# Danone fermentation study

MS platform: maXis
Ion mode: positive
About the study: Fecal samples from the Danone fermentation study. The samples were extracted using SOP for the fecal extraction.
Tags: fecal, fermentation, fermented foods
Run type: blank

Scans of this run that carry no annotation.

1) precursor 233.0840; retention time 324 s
mass_to_charge: [79.0234, 92.0565, 105.0314, 163.0638, 165.9906, 176.1276, 181.0263, 190.9617, 191.0222, 202.1317, 211.1174, 215.0196, 219.1101, 221.1511]
rel: [41, 38, 100, 37, 37, 52, 39, 61, 32, 58, 38, 58, 42, 34]

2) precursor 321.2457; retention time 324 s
mass_to_charge: [105.0329, 133.1039, 147.1005, 154.9381, 165.0542, 197.0042, 249.1802, 252.9167, 264.0858, 297.1011, 300.1270, 311.9509, 319.1703, 319.2266]
rel: [7, 9, 7, 8, 11, 7, 9, 10, 7, 9, 9, 12, 7, 100]

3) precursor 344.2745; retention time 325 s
mass_to_charge: [82.0712, 95.0163, 105.0332, 163.0763, 164.0803, 166.0900, 221.1538, 259.0502, 301.1417, 314.1607, 327.2732, 334.2512, 342.1993, 342.7032]
rel: [5, 10, 31, 100, 13, 5, 5, 5, 9, 5, 8, 5, 5, 7]

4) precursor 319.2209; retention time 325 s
mass_to_charge: [82.0273, 83.0853, 89.0630, 105.0331, 122.1069, 137.1329, 165.0478, 173.9604, 203.1095, 213.1345, 249.1794, 293.0883, 317.2183, 319.2252]
rel: [6, 5, 6, 5, 6, 5, 5, 5, 5, 5, 7, 5, 6, 100]

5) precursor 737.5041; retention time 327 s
mass_to_charge: [129.1017, 192.1748, 195.1142, 280.2333, 283.0060, 337.0929, 381.2350, 389.1068, 426.2719, 481.2089, 486.3828, 603.7794, 735.4864, 737.5038]
rel: [7, 6, 11, 6, 8, 9, 6, 7, 7, 8, 6, 7, 6, 100]

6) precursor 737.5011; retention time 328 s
mass_to_charge: [132.9634, 149.0544, 154.0197, 312.2152, 337.1028, 359.2579, 365.1339, 397.2469, 418.1636, 469.0604, 556.0714, 593.3959, 733.5548, 737.5073]
rel: [6, 5, 5, 5, 6, 6, 5, 8, 6, 6, 6, 5, 9, 100]

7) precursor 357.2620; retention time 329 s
mass_to_charge: [75.0256, 85.1023, 95.0197, 99.1145, 136.0904, 163.0739, 290.2929, 303.1560, 332.3022, 343.7565, 348.2375, 355.2835, 355.3073, 357.2610]
rel: [7, 5, 5, 4, 4, 19, 4, 5, 6, 5, 5, 5, 6, 100]

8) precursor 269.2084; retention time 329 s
mass_to_charge: [83.0849, 97.0990, 119.0895, 150.9754, 157.0569, 175.1050, 196.1752, 213.1443, 216.1192, 221.1486, 233.1588, 244.9660, 248.1587, 269.2119]
rel: [6, 9, 8, 6, 6, 6, 6, 6, 7, 19, 13, 6, 7, 100]

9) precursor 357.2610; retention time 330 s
mass_to_charge: [93.0392, 105.0340, 163.0741, 215.0216, 221.1493, 267.1973, 287.1975, 332.3106, 333.3030, 341.2640, 348.7505, 355.2873, 355.3258, 357.2628]
rel: [6, 4, 18, 5, 4, 4, 4, 9, 6, 4, 4, 5, 8, 100]

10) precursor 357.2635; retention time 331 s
mass_to_charge: [83.0894, 95.0147, 105.0331, 113.0275, 133.0297, 163.0750, 216.0912, 247.2467, 314.2997, 332.3134, 333.3025, 355.2624, 355.3265, 357.2602]
rel: [5, 6, 7, 6, 5, 12, 5, 7, 8, 11, 6, 9, 6, 100]

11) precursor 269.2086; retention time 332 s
mass_to_charge: [81.0683, 95.0854, 97.0215, 97.1011, 111.1186, 137.1281, 182.0360, 211.2004, 221.1095, 227.1084, 239.1889, 247.2252, 263.1125, 269.2084]
rel: [4, 4, 3, 4, 3, 3, 3, 3, 3, 3, 3, 3, 2, 100]

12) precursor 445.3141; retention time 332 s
mass_to_charge: [83.0862, 118.0001, 124.0103, 132.0995, 134.9994, 136.0520, 147.0851, 189.0325, 197.1924, 309.2399, 327.2885, 414.2010, 416.9031, 445.3148]
rel: [5, 5, 5, 6, 5, 5, 6, 6, 5, 7, 5, 5, 7, 100]

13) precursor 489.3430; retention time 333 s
mass_to_charge: [173.0761, 261.1334, 263.9937, 269.2065, 270.2055, 319.0978, 325.2133, 345.1967, 411.1147, 446.1638, 449.1490, 461.8327, 487.3182, 489.3423]
rel: [10, 7, 7, 9, 7, 7, 9, 9, 8, 9, 7, 7, 9, 100]

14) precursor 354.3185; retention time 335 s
mass_to_charge: [77.0048, 93.0344, 95.0166, 117.0717, 147.0819, 149.0965, 313.2963, 314.2940, 331.3014, 332.3116, 335.2772, 336.2803, 349.3139, 354.3179]
rel: [16, 9, 12, 11, 14, 9, 40, 11, 100, 14, 14, 13, 22, 67]

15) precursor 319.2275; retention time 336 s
mass_to_charge: [101.0559, 107.0829, 116.0811, 125.0360, 137.0564, 162.0396, 175.1111, 254.2236, 273.1437, 277.1671, 277.2046, 282.0177, 316.9643, 319.2238]
rel: [4, 3, 4, 4, 3, 3, 3, 5, 3, 4, 4, 3, 3, 100]

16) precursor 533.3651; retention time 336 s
mass_to_charge: [95.0186, 104.9989, 105.0294, 126.0320, 242.2757, 291.2200, 302.7762, 340.1172, 359.7832, 384.1558, 398.9298, 401.2788, 481.7294, 533.3702]
rel: [4, 6, 4, 5, 4, 4, 4, 5, 4, 6, 4, 4, 6, 100]

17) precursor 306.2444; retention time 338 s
mass_to_charge: [85.0673, 89.0649, 119.0116, 157.0219, 171.0130, 203.1204, 224.1152, 239.1131, 248.9981, 249.1775, 251.1388, 270.1904, 289.0799, 304.2990]
rel: [22, 20, 22, 19, 67, 19, 20, 18, 17, 30, 17, 18, 17, 100]

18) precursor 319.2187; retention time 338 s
mass_to_charge: [95.0870, 99.0804, 118.0720, 149.0595, 150.0642, 171.0514, 175.0313, 177.0838, 203.1965, 277.1939, 285.8942, 299.1786, 309.7082, 319.2233]
rel: [4, 3, 3, 3, 3, 3, 3, 3, 3, 3, 3, 5, 3, 100]

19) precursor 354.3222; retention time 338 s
mass_to_charge: [75.0257, 77.0054, 79.0218, 93.0362, 107.0528, 117.0729, 131.0899, 147.0819, 313.2938, 331.3012, 332.3002, 349.3183, 350.3137, 354.3191]
rel: [9, 14, 6, 6, 5, 6, 14, 8, 14, 100, 8, 20, 6, 43]

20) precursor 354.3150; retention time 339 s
mass_to_charge: [75.0242, 85.1021, 93.0380, 95.0142, 117.0726, 131.0864, 147.0845, 313.2926, 314.2940, 331.3026, 332.3092, 335.2852, 349.3108, 354.3187]
rel: [4, 6, 7, 13, 7, 5, 9, 38, 12, 100, 18, 4, 14, 83]

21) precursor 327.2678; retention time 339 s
mass_to_charge: [77.0061, 95.0149, 113.0270, 121.0653, 123.0452, 161.0951, 188.1143, 204.1228, 220.0522, 293.2178, 303.2692, 307.2110, 325.1995, 327.2683]
rel: [19, 47, 15, 16, 8, 7, 10, 7, 7, 7, 7, 10, 15, 100]

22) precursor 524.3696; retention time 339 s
mass_to_charge: [104.1001, 166.0615, 177.1021, 184.0737, 185.0816, 238.1026, 269.2012, 319.2352, 358.6996, 359.2608, 396.9378, 448.2488, 511.4013, 524.3773]
rel: [8, 9, 9, 100, 10, 9, 13, 8, 10, 9, 11, 8, 8, 50]

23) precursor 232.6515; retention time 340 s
mass_to_charge: [113.1239, 115.9966, 158.0498, 164.0737, 186.9802, 195.1014, 200.1012, 201.1037, 204.0159, 207.1154, 212.1506, 215.1466, 219.1340, 231.0927]
rel: [48, 68, 69, 42, 45, 52, 45, 77, 42, 52, 44, 44, 42, 100]

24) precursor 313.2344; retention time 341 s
mass_to_charge: [81.0342, 95.0485, 99.0459, 105.0355, 109.0995, 121.1045, 149.0596, 150.0629, 218.0377, 225.0480, 227.0781, 279.2345, 297.2495, 313.2350]
rel: [3, 3, 4, 10, 5, 3, 100, 3, 3, 3, 3, 9, 3, 70]

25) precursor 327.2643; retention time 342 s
mass_to_charge: [77.0051, 95.0153, 95.0866, 111.1142, 113.0294, 128.0705, 129.0728, 145.0943, 163.0741, 226.2178, 227.2253, 240.2315, 241.2347, 293.2012]
rel: [21, 10, 8, 10, 8, 100, 26, 8, 8, 31, 10, 29, 22, 8]

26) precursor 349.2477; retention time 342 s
mass_to_charge: [95.0175, 103.0749, 150.0569, 158.9754, 167.0317, 168.9831, 174.8766, 199.1015, 213.1151, 241.1062, 299.1790, 329.2021, 335.2778, 340.2339]
rel: [49, 43, 57, 36, 100, 47, 45, 40, 41, 40, 40, 41, 36, 36]

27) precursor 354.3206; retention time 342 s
mass_to_charge: [77.0055, 95.0156, 107.0526, 117.0710, 131.0872, 147.0844, 149.0994, 313.2931, 314.2969, 331.3033, 332.3039, 333.3083, 349.3152, 354.3181]
rel: [7, 11, 7, 14, 20, 12, 6, 34, 13, 100, 13, 10, 23, 64]

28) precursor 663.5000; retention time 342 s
mass_to_charge: [249.1910, 298.1019, 313.2326, 319.1962, 319.2343, 337.1067, 338.1017, 338.2350, 349.2460, 351.2179, 365.1345, 366.1408, 367.2649, 462.1240]
rel: [15, 13, 13, 13, 29, 85, 29, 13, 82, 14, 100, 20, 14, 13]

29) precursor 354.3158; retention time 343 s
mass_to_charge: [77.0062, 95.0177, 117.0730, 125.1319, 131.0888, 135.0863, 147.0845, 313.2911, 314.2933, 331.2492, 331.3030, 332.3026, 349.3124, 354.3185]
rel: [7, 6, 11, 7, 9, 8, 13, 20, 6, 6, 100, 18, 18, 65]

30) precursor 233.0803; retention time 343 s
mass_to_charge: [79.0202, 85.0991, 97.1022, 101.9517, 120.0442, 138.0982, 157.0260, 167.0582, 173.1032, 188.1269, 208.9736, 210.1322, 221.1522, 233.0775]
rel: [7, 7, 7, 11, 7, 7, 7, 7, 9, 13, 9, 7, 8, 100]

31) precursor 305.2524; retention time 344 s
mass_to_charge: [113.0644, 155.0194, 161.0963, 171.0128, 173.1299, 175.0585, 182.9360, 197.8949, 204.1489, 237.2109, 247.1422, 260.0457, 289.1403, 289.2705]
rel: [24, 33, 23, 100, 28, 32, 30, 33, 29, 26, 44, 35, 39, 23]

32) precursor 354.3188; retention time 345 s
mass_to_charge: [77.0039, 93.0362, 95.0167, 117.0716, 131.0880, 147.0855, 313.2923, 314.2919, 331.3037, 332.3047, 333.3194, 349.3110, 350.3199, 354.3187]
rel: [10, 8, 15, 13, 12, 25, 39, 9, 100, 41, 9, 21, 13, 92]

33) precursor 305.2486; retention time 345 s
mass_to_charge: [91.0555, 120.0910, 120.9820, 135.0781, 137.0069, 155.0195, 155.9762, 171.0103, 197.1034, 207.0614, 212.2417, 223.1185, 292.7836, 305.2491]
rel: [7, 4, 5, 5, 7, 6, 4, 12, 4, 3, 4, 11, 4, 100]

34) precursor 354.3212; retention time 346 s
mass_to_charge: [75.0244, 95.0149, 107.0529, 113.0270, 117.0732, 121.0666, 131.0879, 313.2918, 331.3008, 332.3023, 333.3109, 349.3180, 350.3165, 354.3185]
rel: [11, 10, 10, 6, 9, 7, 16, 22, 100, 11, 7, 19, 11, 43]

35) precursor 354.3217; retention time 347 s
mass_to_charge: [79.0197, 95.0148, 97.1022, 117.0737, 127.0957, 131.0886, 147.0843, 313.2929, 331.3045, 332.3018, 333.3078, 349.3117, 350.3173, 354.3181]
rel: [9, 20, 6, 16, 8, 18, 7, 22, 100, 20, 6, 15, 8, 93]

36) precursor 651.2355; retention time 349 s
mass_to_charge: [337.1053, 337.2354, 338.1073, 338.2381, 339.1118]
rel: [100, 17, 17, 2, 3]

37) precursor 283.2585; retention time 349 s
mass_to_charge: [79.0552, 82.0698, 85.1022, 97.0642, 97.0958, 101.0566, 123.1158, 155.1448, 169.1638, 239.2321, 247.2482, 265.2494, 266.1880, 283.2618]
rel: [12, 11, 19, 12, 21, 14, 12, 16, 12, 13, 12, 19, 12, 100]

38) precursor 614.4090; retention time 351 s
mass_to_charge: [87.0423, 133.0842, 225.8887, 301.1390, 305.2508, 313.1687, 335.2179, 337.1067, 337.2345, 338.1083, 449.2960, 596.4430, 600.4602, 614.4131]
rel: [36, 11, 13, 17, 13, 10, 31, 100, 14, 13, 11, 10, 11, 50]

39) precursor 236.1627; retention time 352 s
mass_to_charge: [111.0411, 124.0394, 125.0466, 126.0114, 138.0069, 170.1174, 179.1058, 190.1896, 195.0130, 203.1441, 205.1152, 212.1412, 219.1948, 221.1512]
rel: [7, 100, 11, 7, 7, 8, 8, 11, 8, 8, 8, 13, 8, 15]

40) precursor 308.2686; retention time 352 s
mass_to_charge: [109.0752, 155.0189, 161.0975, 171.0135, 172.0151, 173.0148, 175.8725, 223.1183, 240.2322, 241.1116, 241.2386, 242.2350, 306.2437, 308.2715]
rel: [23, 6, 10, 21, 15, 8, 5, 11, 91, 6, 6, 6, 19, 100]

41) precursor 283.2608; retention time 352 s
mass_to_charge: [95.0750, 99.0415, 101.0588, 109.0984, 163.1505, 169.1556, 190.9655, 207.1750, 235.1612, 236.1681, 251.1319, 265.2478, 266.2651, 283.2644]
rel: [9, 7, 9, 10, 11, 11, 10, 7, 9, 10, 8, 13, 7, 100]

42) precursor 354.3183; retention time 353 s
mass_to_charge: [75.0264, 77.0061, 93.0364, 95.0129, 117.0741, 131.0876, 147.0840, 296.2929, 313.2939, 314.2971, 331.3026, 332.3035, 349.3149, 354.3193]
rel: [12, 13, 15, 9, 15, 18, 11, 7, 29, 6, 100, 19, 20, 59]

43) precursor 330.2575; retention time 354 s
mass_to_charge: [78.0049, 105.0370, 139.0742, 149.0603, 150.0660, 171.0174, 239.1087, 261.1436, 279.1355, 299.9327, 307.2078, 310.3125, 328.2718, 330.2583]
rel: [6, 6, 6, 100, 11, 7, 7, 5, 5, 5, 19, 4, 11, 8]

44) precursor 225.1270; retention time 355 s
mass_to_charge: [81.0663, 95.0861, 103.0143, 105.0321, 107.0828, 119.0504, 131.0753, 133.0659, 150.8996, 207.1357, 212.1472, 213.0836, 221.1487, 225.1282]
rel: [9, 15, 12, 9, 9, 55, 9, 21, 9, 13, 60, 12, 100, 96]

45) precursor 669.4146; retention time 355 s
mass_to_charge: [171.0129, 265.2553, 305.0003, 330.2508, 337.1048, 337.2399, 342.2567, 367.2706, 378.7264, 405.2737, 499.0450, 644.5840, 666.4762, 669.4175]
rel: [23, 14, 11, 15, 35, 55, 12, 14, 11, 14, 13, 18, 15, 100]

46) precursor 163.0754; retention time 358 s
mass_to_charge: [84.9586, 105.0324, 106.0204, 143.1076, 163.0769]
rel: [6, 75, 6, 6, 100]

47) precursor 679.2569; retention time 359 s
mass_to_charge: [335.2189, 337.1064, 338.1082, 365.1354, 366.1427, 367.1485, 367.2590]
rel: [3, 36, 6, 100, 15, 3, 5]

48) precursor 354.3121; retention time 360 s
mass_to_charge: [75.0252, 77.0058, 79.0236, 95.0142, 99.0616, 117.0736, 131.0898, 147.0833, 295.2840, 313.2916, 331.3034, 332.3072, 333.2998, 349.3168]
rel: [15, 11, 7, 12, 11, 16, 9, 12, 8, 25, 100, 23, 8, 13]

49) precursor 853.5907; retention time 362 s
mass_to_charge: [171.0156, 175.1340, 324.8853, 326.9663, 370.3144, 457.1898, 492.9062, 522.9815, 539.3019, 807.9940, 809.0013, 809.0378, 845.0557, 853.5914]
rel: [9, 7, 9, 7, 8, 7, 8, 10, 11, 51, 9, 10, 8, 100]

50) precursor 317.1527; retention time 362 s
mass_to_charge: [83.0828, 102.0631, 105.0078, 105.0707, 119.0744, 134.9660, 149.0591, 150.0633, 165.0952, 247.0078, 253.2483, 264.9391, 268.2591, 317.1511]
rel: [2, 2, 3, 3, 2, 3, 100, 23, 3, 2, 3, 3, 3, 7]

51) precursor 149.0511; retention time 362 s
mass_to_charge: [105.0343, 113.0606, 121.0309, 121.0654]
rel: [100, 26, 21, 25]

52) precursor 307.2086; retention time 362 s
mass_to_charge: [95.0847, 107.0626, 120.9808, 153.0021, 171.0138, 205.1128, 219.1754, 221.1483, 223.1182, 239.1105, 240.1141, 284.1334, 305.1817, 305.2434]
rel: [6, 5, 5, 12, 32, 8, 5, 5, 5, 7, 5, 5, 8, 100]

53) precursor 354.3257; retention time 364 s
mass_to_charge: [75.0271, 77.0048, 93.0366, 95.0139, 107.0538, 117.0731, 131.0889, 147.0826, 313.2913, 314.2950, 331.3030, 332.3025, 349.3139, 350.3185]
rel: [11, 6, 5, 13, 6, 20, 15, 12, 25, 9, 100, 20, 19, 9]

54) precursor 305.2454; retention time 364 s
mass_to_charge: [100.1183, 113.0609, 121.0204, 133.0633, 139.0217, 153.0024, 156.9175, 171.0123, 218.9104, 238.8415, 239.1135, 296.1752, 303.1660, 305.2462]
rel: [3, 4, 3, 7, 3, 6, 2, 12, 3, 4, 5, 3, 3, 100]

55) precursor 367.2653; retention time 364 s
mass_to_charge: [195.1095, 335.2711, 346.2791, 365.1353, 367.2654]
rel: [2, 2, 3, 100, 18]

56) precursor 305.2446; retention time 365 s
mass_to_charge: [137.0083, 153.0057, 155.0195, 171.0167, 171.1176, 172.0070, 205.1006, 223.1229, 224.0802, 239.1139, 275.1850, 287.1560, 303.2273, 305.2443]
rel: [7, 5, 14, 19, 4, 4, 4, 8, 4, 5, 4, 4, 5, 100]

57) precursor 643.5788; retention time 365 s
mass_to_charge: [137.0115, 153.0012, 155.0186, 171.0138, 217.0060, 312.2338, 330.2531, 337.1092, 365.1385, 391.3058, 392.3081, 407.3102, 408.2997, 643.5876]
rel: [21, 25, 14, 55, 13, 10, 11, 21, 44, 16, 16, 13, 13, 100]

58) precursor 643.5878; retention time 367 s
mass_to_charge: [121.0132, 137.0098, 153.0037, 155.0220, 164.9270, 171.0149, 173.0087, 301.1372, 335.1245, 365.1354, 366.1378, 367.2696, 391.3055, 643.5924]
rel: [9, 17, 16, 12, 6, 57, 7, 9, 6, 100, 22, 11, 21, 50]

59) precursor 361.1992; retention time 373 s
mass_to_charge: [95.0113, 105.0340, 123.1160, 130.9945, 149.1371, 163.0215, 163.0748, 164.0782, 185.0774, 269.8658, 323.7446, 342.1810, 348.2412, 361.1987]
rel: [4, 8, 4, 4, 4, 4, 100, 8, 5, 4, 4, 4, 4, 79]

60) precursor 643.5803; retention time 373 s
mass_to_charge: [137.0096, 153.0015, 155.0239, 171.0148, 172.0108, 173.0075, 302.2448, 324.2599, 337.1000, 337.2313, 365.1400, 366.1393, 391.3075, 640.5543]
rel: [9, 25, 11, 100, 12, 8, 8, 7, 8, 7, 82, 23, 16, 8]
